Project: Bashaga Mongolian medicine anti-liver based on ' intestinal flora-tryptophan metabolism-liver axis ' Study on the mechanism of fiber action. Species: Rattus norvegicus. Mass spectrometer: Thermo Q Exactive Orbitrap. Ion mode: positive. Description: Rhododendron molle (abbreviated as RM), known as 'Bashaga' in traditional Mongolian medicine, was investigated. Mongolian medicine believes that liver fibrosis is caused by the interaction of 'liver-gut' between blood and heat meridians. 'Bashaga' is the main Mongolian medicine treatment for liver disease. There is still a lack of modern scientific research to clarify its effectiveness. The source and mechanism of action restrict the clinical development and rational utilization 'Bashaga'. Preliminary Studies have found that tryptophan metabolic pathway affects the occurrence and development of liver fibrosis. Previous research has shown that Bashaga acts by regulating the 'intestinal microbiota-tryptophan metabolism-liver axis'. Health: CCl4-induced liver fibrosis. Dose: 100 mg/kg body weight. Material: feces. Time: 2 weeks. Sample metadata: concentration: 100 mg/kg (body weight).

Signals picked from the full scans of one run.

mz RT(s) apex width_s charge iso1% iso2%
157.974 4 2.3e6 23 - - -
140.962 4 1.6e6 13 - - -
259.894 4 1.2e6 13 - - -
241.884 4 1.2e6 13 - - -
114.964 4 1.0e6 15 - - -
114.967 4 1.0e6 15 - - -
154.967 4 8.0e5 69 - - -
149.940 4 8.0e5 67 - - -
236.878 4 6.8e5 13 - - -
253.880 4 6.1e5 15 - - -
235.870 4 3.0e5 15 - - -
270.886 4 2.1e5 23 - - -
200.237 9 2.1e6 19 - - -
297.279 11 3.1e5 9 - - -
178.991 13 5.2e5 69 - - -
125.986 21 5.2e5 52 - - -
143.959 30 1.8e6 52 - - -
176.959 30 1.4e6 67 - - -
155.975 30 1.1e6 69 - - -
131.930 30 9.9e5 67 - - -
111.969 47 1.5e6 32 - - -
159.962 52 2.0e5 30 - - -
140.951 54 1.2e6 69 - - -
100.932 60 4.3e5 24 - - -
142.967 63 1.0e6 69 - - -
141.954 65 3.6e5 43 - - -
222.939 69 2.8e5 10 - - -
182.962 71 1.7e6 10 1 18 31
147.031 71 1.6e6 10 1 7 70
190.989 71 1.6e6 10 - - -
400.939 71 1.0e6 8 - - -
268.948 71 9.5e5 10 - - -
230.928 71 9.1e5 10 - - -
141.051 71 8.9e5 10 1 12 -
401.940 71 7.8e5 6 - - -
128.015 71 7.7e5 11 - - -
214.917 71 7.4e5 10 - - -
232.928 71 6.9e5 8 - - -
330.931 71 6.9e5 6 - - -
236.959 71 6.7e5 8 - - -
